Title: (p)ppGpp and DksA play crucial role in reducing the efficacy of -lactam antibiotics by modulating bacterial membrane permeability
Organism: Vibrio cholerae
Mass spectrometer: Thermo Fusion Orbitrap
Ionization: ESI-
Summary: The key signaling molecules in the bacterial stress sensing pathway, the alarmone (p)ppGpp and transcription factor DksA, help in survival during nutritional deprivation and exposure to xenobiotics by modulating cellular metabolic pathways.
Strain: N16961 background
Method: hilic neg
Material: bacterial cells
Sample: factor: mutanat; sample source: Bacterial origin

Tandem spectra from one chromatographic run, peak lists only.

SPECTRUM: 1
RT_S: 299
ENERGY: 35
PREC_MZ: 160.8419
mass  int
51.9294  8
53.9687  9
56.9178  10
59.0134  11
98.0898  9
127.8379  9
160.8416  100
$$$$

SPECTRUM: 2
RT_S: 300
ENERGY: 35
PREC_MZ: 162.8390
mass  int
55.0107  10
61.9880  13
67.0989  9
69.9139  10
145.9327  12
162.8387  100
$$$$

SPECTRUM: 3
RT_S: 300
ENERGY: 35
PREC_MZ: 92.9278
mass  int
59.0134  58
65.0140  100
$$$$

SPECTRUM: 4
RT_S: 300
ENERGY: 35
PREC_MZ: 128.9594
mass  int
57.3272  80
61.5469  84
62.8972  97
73.4247  80
100.0981  100
108.4561  95
115.2159  97
$$$$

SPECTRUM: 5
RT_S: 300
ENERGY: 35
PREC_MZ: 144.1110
mass  int
59.0135  42
99.9253  66
138.0894  39
144.1106  100
$$$$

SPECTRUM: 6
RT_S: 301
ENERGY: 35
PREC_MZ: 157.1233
mass  int
59.0135  100
$$$$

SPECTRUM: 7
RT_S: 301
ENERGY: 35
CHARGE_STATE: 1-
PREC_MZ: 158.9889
mass  int
59.0135  100
61.0176  4
156.3959  2
$$$$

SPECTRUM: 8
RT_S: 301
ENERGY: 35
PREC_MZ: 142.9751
mass  int
59.0135  100
$$$$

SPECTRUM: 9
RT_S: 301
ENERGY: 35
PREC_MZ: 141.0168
mass  int
59.0135  100
$$$$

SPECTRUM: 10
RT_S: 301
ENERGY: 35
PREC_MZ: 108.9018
mass  int
77.0980  86
77.1019  100
78.5916  96
96.8068  100
$$$$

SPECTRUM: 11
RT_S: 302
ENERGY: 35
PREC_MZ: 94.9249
mass  int
51.3803  80
51.7974  90
51.9767  81
53.2552  100
58.9276  98
59.7191  93
66.4727  87
91.9771  94
$$$$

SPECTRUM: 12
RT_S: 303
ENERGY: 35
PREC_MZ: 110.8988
mass  int
53.9595  84
57.1955  100
69.5113  94
75.0210  95
80.4677  83
102.1840  83
102.2862  87
$$$$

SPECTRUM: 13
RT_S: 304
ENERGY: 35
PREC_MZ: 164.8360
mass  int
75.0082  31
98.8919  24
112.8709  25
121.0288  33
125.0916  22
135.8296  26
164.8357  100
$$$$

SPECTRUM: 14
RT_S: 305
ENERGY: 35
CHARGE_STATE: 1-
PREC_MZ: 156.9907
mass  int
59.0135  100
$$$$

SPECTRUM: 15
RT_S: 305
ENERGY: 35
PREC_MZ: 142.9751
mass  int
59.0135  100
$$$$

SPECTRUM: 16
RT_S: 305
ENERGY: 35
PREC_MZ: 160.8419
mass  int
55.0117  14
56.0218  13
59.0134  29
60.0168  13
86.1097  14
97.9311  16
160.8416  100
$$$$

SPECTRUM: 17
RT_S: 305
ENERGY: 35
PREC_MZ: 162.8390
mass  int
52.9153  10
61.9880  12
75.9325  12
114.9966  11
162.8387  100
$$$$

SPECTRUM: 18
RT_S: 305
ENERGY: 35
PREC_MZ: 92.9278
mass  int
59.0134  50
64.0062  38
65.0141  100
73.9254  34
$$$$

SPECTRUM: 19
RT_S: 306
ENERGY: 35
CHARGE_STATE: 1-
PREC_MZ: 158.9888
mass  int
59.0135  100
60.0168  3
61.0176  5
$$$$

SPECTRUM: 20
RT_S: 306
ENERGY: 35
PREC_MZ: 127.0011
mass  int
59.0135  100
93.1221  6
111.9736  7
$$$$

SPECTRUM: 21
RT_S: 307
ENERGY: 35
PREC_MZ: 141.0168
mass  int
59.0135  100
$$$$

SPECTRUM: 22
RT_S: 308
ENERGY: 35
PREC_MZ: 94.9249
mass  int
62.6441  94
66.2012  91
71.3913  100
72.0142  95
$$$$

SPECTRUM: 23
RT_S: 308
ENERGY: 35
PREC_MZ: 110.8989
mass  int
61.2554  68
61.6595  72
67.4504  63
79.2972  68
94.8336  69
97.3910  100
109.2354  79
$$$$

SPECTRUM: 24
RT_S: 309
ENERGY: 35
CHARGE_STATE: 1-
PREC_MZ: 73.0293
mass  int
73.0290  100
$$$$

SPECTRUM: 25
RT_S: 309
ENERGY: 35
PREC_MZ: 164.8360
mass  int
52.0478  30
63.9963  31
75.0082  27
121.0289  48
124.0569  27
131.8764  26
164.8355  100
$$$$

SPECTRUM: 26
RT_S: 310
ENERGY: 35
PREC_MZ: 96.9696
mass  int
57.8200  16
60.9927  100
68.5148  14
74.0133  12
78.4684  14
82.6303  14
$$$$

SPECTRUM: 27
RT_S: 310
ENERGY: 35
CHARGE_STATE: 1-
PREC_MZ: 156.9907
mass  int
59.0135  100
$$$$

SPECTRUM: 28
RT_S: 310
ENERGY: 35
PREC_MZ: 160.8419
mass  int
59.0135  29
75.9520  12
102.0908  12
160.8416  100
$$$$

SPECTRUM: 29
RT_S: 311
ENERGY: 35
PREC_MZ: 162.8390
mass  int
58.9523  10
61.9879  10
126.9948  10
129.9775  10
162.8387  100
$$$$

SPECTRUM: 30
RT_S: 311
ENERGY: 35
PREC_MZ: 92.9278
mass  int
53.0784  48
59.0134  63
65.0140  100
72.0895  36
77.0205  35
83.0267  34
84.9227  33
$$$$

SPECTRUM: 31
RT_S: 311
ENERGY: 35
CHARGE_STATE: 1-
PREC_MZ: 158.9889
mass  int
59.0135  100
60.0167  4
61.0176  7
$$$$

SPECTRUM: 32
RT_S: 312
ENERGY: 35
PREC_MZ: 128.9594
mass  int
52.5157  84
53.5185  81
56.9969  84
87.2942  84
117.1595  100
124.0769  93
$$$$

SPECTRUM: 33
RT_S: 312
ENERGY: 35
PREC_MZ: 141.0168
mass  int
59.0135  100
97.0655  6
$$$$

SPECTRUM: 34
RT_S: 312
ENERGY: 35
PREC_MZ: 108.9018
mass  int
54.3013  73
56.2134  95
57.6481  71
63.8277  77
68.6502  100
69.5511  76
76.4507  85
88.7442  72
93.1908  76
93.3543  73
107.3867  70
$$$$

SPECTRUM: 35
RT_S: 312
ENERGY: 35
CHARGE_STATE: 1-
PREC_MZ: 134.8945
mass  int
59.0134  14
99.9254  52
107.0359  18
134.8941  100
$$$$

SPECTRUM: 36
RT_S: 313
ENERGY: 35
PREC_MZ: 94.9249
mass  int
50.3636  80
54.8489  80
65.8041  82
76.9696  100
79.8294  100
87.3655  86
92.9939  78
$$$$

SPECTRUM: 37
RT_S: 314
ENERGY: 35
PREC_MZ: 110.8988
mass  int
75.0057  98
75.0079  100
92.8697  77
$$$$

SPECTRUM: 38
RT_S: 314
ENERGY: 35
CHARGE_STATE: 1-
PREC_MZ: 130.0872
mass  int
68.9981  60
73.2265  59
74.8630  67
82.8244  58
108.2311  74
112.3623  62
112.7230  68
119.5289  59
120.7047  64
122.0004  63
130.0866  100
$$$$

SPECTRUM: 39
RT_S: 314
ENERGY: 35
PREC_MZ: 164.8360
mass  int
75.0082  51
121.0292  34
153.8110  32
164.8359  100
$$$$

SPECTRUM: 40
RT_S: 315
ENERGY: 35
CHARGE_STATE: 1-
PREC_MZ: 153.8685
mass  int
54.7989  20
64.2267  18
67.8010  20
69.8135  20
72.3441  19
83.8615  20
94.0517  22
113.1995  20
125.7050  20
150.8322  22
153.8680  100
$$$$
